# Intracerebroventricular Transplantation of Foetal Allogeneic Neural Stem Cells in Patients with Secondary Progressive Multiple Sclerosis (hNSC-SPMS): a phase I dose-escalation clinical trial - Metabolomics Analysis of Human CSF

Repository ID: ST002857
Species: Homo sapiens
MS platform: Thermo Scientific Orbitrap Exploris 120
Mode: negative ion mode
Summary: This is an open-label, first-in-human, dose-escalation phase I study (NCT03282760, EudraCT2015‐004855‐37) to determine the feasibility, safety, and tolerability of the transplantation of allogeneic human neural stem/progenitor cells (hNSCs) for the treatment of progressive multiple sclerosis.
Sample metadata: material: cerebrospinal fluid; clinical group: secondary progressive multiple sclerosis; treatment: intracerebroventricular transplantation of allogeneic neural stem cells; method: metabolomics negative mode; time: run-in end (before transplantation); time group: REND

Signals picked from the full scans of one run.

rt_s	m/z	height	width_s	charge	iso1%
114	278.1528	1.1e5	1	-	-
114	403.2338	9.0e4	2	-	-
114	264.1581	8.5e4	1	-	-
114	418.3256	8.3e4	3	-	-
114	308.1031	7.3e4	2	-	-
114	208.1055	6.4e4	4	-	-
114	339.0028	5.1e5	5	-	-
114	276.0579	2.7e5	6	-	-
114	307.0651	1.6e5	5	-	-
114	91.0220	1.5e5	1	-	-
114	278.0507	1.4e5	6	-	-
114	92.9280	1.1e5	10	-	-
114	222.0666	8.5e4	6	-	-
114	146.0248	8.7e5	1	1	13
114	116.9725	1.1e5	7	-	-
114	233.0462	8.9e4	2	-	-
114	329.1606	6.8e4	6	-	-
114	263.1287	6.7e4	2	-	-
114	207.1058	1.2e6	4	-	-
114	253.1445	3.0e5	2	1	17
114	199.1340	2.5e5	5	-	-
114	587.3076	1.5e5	1	-	-
114	522.1378	1.0e5	15	-	-
114	423.2388	9.8e4	1	-	-
114	209.1547	6.6e4	1	-	-
115	136.0166	1.9e5	1	-	-
115	366.2221	1.3e5	3	-	-
115	387.2024	6.4e4	2	-	-
115	114.9341	3.7e5	16	-	-
115	135.0452	3.0e5	4	-	-
115	136.8631	1.0e5	2	-	-
115	377.2903	7.4e4	2	-	-
115	215.1653	7.0e4	2	-	-
115	279.0126	9.5e5	1	-	-
115	301.0057	8.3e5	1	-	-
115	301.0601	5.2e5	1	-	-
115	288.0438	3.2e5	2	-	-
115	373.0451	2.5e5	1	-	-
115	317.0370	1.5e5	2	-	-
115	219.0876	6.9e4	3	-	-
115	302.0051	1.4e5	3	-	-
115	375.0244	1.3e5	2	-	-
115	201.9061	1.2e5	5	-	-
115	181.0870	8.5e4	6	-	-
115	581.1403	7.4e4	9	-	-
116	309.1381	3.7e5	1	-	-
116	507.1215	2.2e5	16	1	41
116	74.9908	2.2e5	1	-	-
116	313.1144	1.9e5	9	-	-
116	112.0517	1.5e5	1	-	-
116	369.1047	1.4e5	1	-	-
116	155.0714	1.2e5	8	-	-
116	94.9251	1.1e5	2	-	-
116	119.9470	9.9e4	9	-	-
116	256.8463	8.8e4	13	-	-
116	124.0403	8.7e4	4	-	-
116	255.1602	8.3e4	8	-	-
116	118.9328	7.5e4	9	-	-
116	146.0347	7.0e4	75	-	-
116	122.0248	6.5e4	5	-	-
116	224.8035	6.5e4	3	-	-
116	150.0092	1.1e6	1	-	-
116	300.0256	8.1e5	2	1	9
116	212.0460	6.5e5	1	-	-
116	461.1161	5.6e5	20	1	34
116	353.0136	4.8e5	2	1	15
116	91.0221	4.1e5	2	-	-
116	235.1191	2.6e5	1	-	-
116	167.0201	1.2e5	2	-	-
116	273.0751	1.2e5	6	-	-
116	101.0608	9.6e4	69	-	-
116	331.1764	9.0e4	3	-	-
116	262.0979	7.2e5	1	-	-
116	359.0655	4.6e5	8	1	19
116	435.2387	3.1e5	1	-	-
116	329.1970	2.8e5	2	-	-
116	169.0870	2.2e5	2	-	-
116	193.0870	2.0e5	1	-	-
116	309.1531	1.8e5	2	-	-
116	295.0859	1.8e5	11	-	-
116	403.3065	1.7e5	5	-	-
116	146.9660	1.6e5	13	-	-
116	177.0407	1.5e5	2	-	-
116	308.1031	1.4e5	1	-	-
116	159.9392	1.2e5	6	-	-
116	142.9752	1.1e5	3	-	-
116	335.0212	1.1e5	8	-	-
116	99.0452	8.1e4	5	-	-
116	118.0159	7.7e4	6	-	-
116	358.9931	7.2e4	4	-	-
117	301.0232	5.4e5	3	-	-
117	237.0620	4.6e5	1	-	-
117	181.0358	3.5e5	1	-	-
117	129.0557	1.8e5	28	-	-
117	208.1092	1.4e5	8	-	-
117	269.2122	1.2e5	5	-	-
117	174.8872	1.0e5	4	-	-
117	375.1662	9.3e4	3	-	-
117	111.0452	8.2e4	4	-	-
117	305.0315	9.8e5	1	-	-
117	291.0158	7.3e5	1	-	-
117	226.0072	6.5e5	1	-	-
117	144.0455	4.0e5	2	-	-
117	227.0412	3.2e5	1	-	-
117	278.0151	2.7e5	1	-	-
117	227.0219	2.6e5	2	-	-
117	333.1354	2.6e5	1	-	-
117	253.0933	2.3e5	10	-	-
117	365.1404	1.9e5	1	-	-
117	373.0452	1.8e5	1	-	-
117	138.0197	1.8e5	2	-	-
117	300.0300	1.5e5	2	-	-
117	74.9900	1.4e5	2	-	-
117	280.0120	1.1e5	2	-	-
117	222.1211	7.6e5	11	1	17
117	601.3231	4.6e5	1	-	-
117	521.1372	2.3e5	19	-	-
117	183.1027	8.8e4	2	-	-
117	315.1450	8.7e4	4	-	-
117	298.0467	7.6e4	2	-	-
117	143.1077	6.2e5	1	-	-
117	168.0302	3.8e5	2	-	-
117	271.1551	1.8e5	2	-	-
117	209.1184	1.4e5	2	-	-
117	215.0329	9.3e4	5	-	-
117	208.1055	7.2e4	7	-	-
118	160.9355	2.5e5	18	-	-
118	237.0984	1.0e6	10	-	-
118	235.0647	1.8e5	1	-	-
118	323.1687	1.5e5	2	-	-
118	401.2181	1.2e5	2	-	-
118	301.0601	9.9e5	1	-	-
118	421.2232	6.5e5	1	-	-
118	297.1196	5.2e5	9	-	-
118	379.1560	4.3e5	1	-	-
118	407.2076	3.7e5	1	-	-
118	226.9868	2.7e5	1	-	-
118	150.9888	2.3e5	1	-	-
118	369.1271	1.8e5	1	-	-
118	256.1919	1.7e5	1	-	-
118	227.2017	1.2e5	15	-	-
118	302.0593	1.2e5	2	-	-
118	411.0940	1.1e5	1	-	-
118	212.1293	9.9e4	1	-	-
118	451.0864	9.2e4	1	-	-
118	183.0122	7.8e4	3	-	-
118	299.0264	8.2e5	1	-	-
118	329.2335	1.6e5	2	-	-
118	160.0378	8.8e4	78	-	-
119	136.8632	2.2e5	2	-	-
119	125.9004	2.2e5	9	-	-
119	156.9909	1.4e5	13	-	-
119	297.2072	1.0e5	1	-	-
119	207.1058	1.4e6	6	-	-
119	305.2156	1.1e6	1	1	16
119	161.1003	8.9e5	9	1	9
119	386.2198	5.6e5	1	-	-
119	283.1039	3.9e5	11	-	-
119	238.1018	8.5e4	9	-	-
119	147.9465	2.6e5	10	-	-
119	253.0753	2.0e5	2	-	-
119	149.9447	1.4e5	9	-	-
119	125.8990	1.3e5	9	-	-
119	238.0979	1.3e5	8	-	-
119	214.8329	1.3e5	4	-	-
119	277.1804	1.2e5	1	-	-
119	497.1286	6.3e4	4	-	-
119	212.8347	1.3e5	4	-	-
119	337.1844	1.3e5	2	-	-
119	332.1740	1.2e5	2	-	-
119	131.0350	1.0e5	16	-	-
119	307.1550	9.4e4	1	-	-
119	251.1139	7.6e4	6	-	-
120	150.0019	4.1e5	2	-	-
120	393.1717	2.6e5	3	-	-
120	407.1873	2.6e5	1	-	-
120	136.8632	2.1e5	2	-	-
120	443.0657	1.7e5	1	-	-
120	404.1495	1.7e5	1	-	-
120	383.1429	1.7e5	1	-	-
120	425.1097	1.5e5	1	-	-
120	303.1814	1.2e5	1	-	-
120	143.0714	1.1e5	6	-	-
120	251.0777	6.6e4	1	-	-
120	397.2266	1.4e6	1	-	-
120	149.0608	1.3e6	2	1	11
120	129.0921	1.9e5	3	-	-
120	239.0233	1.4e5	1	-	-
120	103.9567	9.5e4	8	-	-
120	789.6126	9.2e4	7	-	-
120	409.1787	1.4e6	1	-	-
120	491.1379	1.2e6	1	1	29
120	343.1914	6.6e5	1	-	-
120	441.2529	6.1e5	1	-	-
120	323.1899	6.1e5	1	-	-
120	436.1977	6.0e5	1	-	-
120	199.1340	5.8e5	2	1	15
120	138.8601	6.8e4	2	-	-
120	482.2545	6.6e4	2	-	-
121	377.0580	1.3e6	1	-	-
121	353.0136	1.3e6	1	-	-
121	178.0769	5.4e5	1	-	-
121	355.0106	5.2e5	1	-	-
121	257.1758	4.9e5	2	1	24
121	275.1141	4.5e5	2	-	-
121	261.0984	4.3e5	2	-	-
121	318.0360	4.2e5	1	-	-
121	319.0339	3.8e5	1	-	-
121	321.1196	3.2e5	2	-	-
121	329.2883	2.9e5	9	-	-
121	364.0413	2.6e5	1	-	-
121	379.0549	1.7e5	1	-	-
121	417.1919	1.5e5	1	-	-
121	301.0057	1.4e6	1	-	-
121	313.0421	2.7e5	2	-	-
121	403.1970	2.6e5	1	-	-
121	302.0051	2.5e5	1	-	-
121	347.0112	2.1e5	1	-	-
121	291.1601	2.1e5	2	-	-
121	415.2338	2.0e5	1	-	-
121	389.1817	1.7e5	2	-	-
121	269.1759	1.1e5	2	-	-
121	261.0804	1.0e5	5	-	-
121	111.0452	9.8e4	1	-	-
121	314.0826	8.1e4	5	-	-
121	872.6937	7.2e4	9	-	-
121	367.0294	7.0e4	2	-	-
121	708.3486	1.6e5	2	3	120
121	336.9825	1.3e5	1	-	-
121	358.9933	1.3e5	2	-	-
121	211.1340	1.1e5	2	-	-
121	368.2190	9.8e4	2	-	-
121	843.6597	8.4e4	7	-	-
121	372.1379	6.7e4	3	-	-
121	417.1557	1.2e5	2	-	-
121	421.2028	1.0e5	1	-	-
121	445.2961	7.6e4	1	-	-
121	171.8317	7.3e4	10	-	-
122	307.1947	6.7e5	2	1	14
122	237.0440	4.9e5	2	-	-
122	335.1174	4.3e5	2	-	-
122	236.1054	1.7e5	1	-	-
122	381.1225	9.9e4	3	-	-
122	431.0323	8.7e4	3	-	-
122	330.2918	7.5e4	9	-	-
122	524.2993	6.8e4	1	-	-
122	449.0432	6.6e4	4	-	-
122	337.2056	1.1e6	1	-	-
122	302.0591	3.9e5	1	-	-
122	285.1707	3.0e5	2	-	-
122	259.1190	2.7e5	1	-	-
122	167.0201	2.4e5	1	-	-
122	277.1297	2.4e5	1	-	-
122	335.1353	2.3e5	2	-	-
122	166.9937	1.9e5	12	-	-
122	291.0313	1.8e5	2	-	-
122	269.0340	1.5e5	2	-	-
122	871.6905	1.4e5	8	-	-
122	270.2075	6.8e5	1	-	-
122	300.0257	6.0e5	3	-	-
122	301.0233	4.6e5	3	-	-
122	311.1173	2.8e5	9	-	-
122	433.0121	1.9e5	2	-	-
122	778.5599	1.4e5	9	1	46
122	802.5971	1.2e5	6	1	43
122	444.2451	1.1e5	7	-	-
122	454.0514	1.1e5	2	-	-
122	171.1391	9.8e4	13	-	-
122	287.1865	8.0e4	2	-	-
122	302.0227	7.9e4	3	-	-
122	902.5220	7.2e4	3	-	-
122	367.1253	7.1e4	2	-	-
122	287.2228	7.0e4	4	-	-
122	359.1196	7.0e4	3	-	-
122	368.2653	6.9e4	5	-	-
122	297.2435	6.8e4	8	-	-
122	815.6282	6.7e4	8	-	-
122	342.1779	6.4e4	4	-	-
122	277.1445	7.1e5	1	-	-
122	221.8005	5.5e5	8	-	-
122	223.7983	5.1e5	9	-	-
122	427.0324	4.7e5	2	1	23
122	429.1801	4.5e5	8	1	21
122	831.5952	3.4e5	8	1	54
122	794.5475	2.6e5	6	1	43
122	175.0765	2.1e5	3	-	-
122	445.2389	1.9e5	5	-	-
122	390.2947	1.7e5	8	-	-
122	169.8337	1.6e5	5	-	-
122	820.5633	1.6e5	5	-	-
122	391.0558	1.5e5	2	-	-
122	152.0353	1.5e5	2	-	-
122	816.5762	1.3e5	5	-	-
122	284.2676	1.2e5	10	-	-
122	525.2011	9.1e4	11	-	-
122	122.9513	7.4e4	2	-	-
122	435.2516	6.7e4	1	-	-
123	804.5760	8.5e5	8	1	51
123	417.2106	6.6e5	1	1	26
123	869.6107	5.5e5	8	-	-
123	854.5917	4.1e5	8	1	57
123	792.5760	3.1e5	8	-	-
123	463.1125	1.6e5	15	-	-
123	136.9669	1.1e5	6	-	-
123	445.1384	9.6e4	8	-	-
123	471.2608	9.3e4	3	-	-
123	138.8602	6.7e4	4	-	-
123	163.0765	1.1e6	1	1	11
123	365.2647	7.5e5	8	1	26
123	180.9567	3.1e5	8	-	-
123	470.2611	1.7e5	6	-	-
123	243.1602	1.5e5	1	-	-
123	265.0933	1.3e5	2	-	-
123	127.8974	1.0e5	4	-	-
123	241.0026	9.8e4	2	-	-
123	455.2674	8.6e4	4	-	-
123	187.0976	8.4e4	4	-	-
123	810.5285	8.4e4	5	-	-
123	917.4783	7.3e4	5	1	81
123	421.2626	6.3e4	1	-	-
123	275.1140	1.2e6	1	-	-
123	215.1653	9.7e5	1	-	-
123	830.5918	6.8e5	13	-	-
123	316.0745	4.8e5	1	-	-
123	227.1653	3.9e5	1	-	-
123	143.1077	3.8e5	1	-	-
123	225.7958	3.2e5	9	-	-
123	317.0727	3.1e5	1	-	-
123	283.0496	2.9e5	2	-	-
123	321.1197	2.5e5	1	-	-
123	257.0514	2.0e5	2	-	-
123	821.5665	1.6e5	5	-	-
123	182.9549	1.5e5	8	-	-
123	191.0714	1.4e5	4	-	-
123	71.0139	1.2e5	10	-	-
123	227.7936	8.8e4	8	-	-
124	357.0138	5.6e5	3	-	-
124	136.8632	3.6e5	4	-	-
124	239.0233	1.3e5	2	-	-
124	467.2322	1.0e5	7	-	-
124	871.6236	9.4e4	6	-	-
124	209.1184	8.3e4	1	-	-
124	503.1627	8.2e4	6	-	-
124	900.5945	7.1e4	5	-	-
124	249.8407	7.0e4	4	-	-
124	305.0315	6.8e5	2	-	-
124	378.0535	3.2e5	3	-	-
124	177.0557	2.9e5	2	-	-
124	469.2829	2.5e5	1	-	-
124	247.8429	1.6e5	5	-	-
124	329.2335	1.5e5	1	-	-
124	371.0658	1.5e5	1	-	-
124	793.5797	1.4e5	7	1	35
124	285.2072	1.4e5	3	-	-
124	420.1522	1.1e5	11	-	-
124	271.8877	8.6e4	5	-	-
124	359.0107	8.3e4	2	-	-
124	383.0452	7.8e4	1	-	-
124	74.9901	7.8e4	2	-	-
124	877.5088	7.4e4	6	-	-
124	161.9137	6.7e4	6	-	-
124	353.0313	1.3e6	2	1	20
124	401.3021	9.4e5	1	1	20
124	631.1230	6.3e5	1	1	44
124	291.0159	6.3e5	1	-	-
124	352.0332	5.1e5	2	-	-
124	489.2777	5.0e5	1	1	22
124	387.2864	3.0e5	1	-	-
124	245.8450	1.9e5	5	-	-
124	156.9123	1.8e5	6	-	-
124	418.3256	1.2e5	6	-	-
124	371.0841	1.1e5	10	-	-
124	228.9905	9.5e4	6	-	-
124	269.8894	8.8e4	4	-	-
124	219.0878	8.6e4	9	-	-
124	112.9225	7.5e4	3	-	-
124	237.1496	1.2e6	2	1	17
124	229.1809	6.5e5	1	-	-
124	820.5992	3.3e5	8	-	-
124	198.0593	3.2e5	1	-	-
124	193.1234	1.7e5	1	-	-
124	216.8538	1.7e5	5	-	-
124	241.1809	1.2e5	3	-	-
124	449.3122	1.0e5	2	-	-
124	489.1473	7.0e4	3	-	-
125	305.0670	8.6e5	1	-	-
125	237.0440	6.7e5	1	-	-
125	374.0441	5.1e5	1	-	-
125	341.0436	3.2e5	1	-	-
125	158.9391	1.5e5	6	-	-
125	445.0847	1.1e5	2	-	-
125	469.2924	1.1e5	4	-	-
125	283.1916	1.0e5	4	-	-
125	98.9068	8.5e4	7	-	-
125	327.2180	8.0e4	2	-	-
125	855.6594	7.2e4	8	-	-
125	131.0350	6.9e4	5	-	-
125	273.0982	6.3e4	2	-	-
125	255.0546	1.4e6	1	-	-
125	306.1968	3.9e5	6	-	-
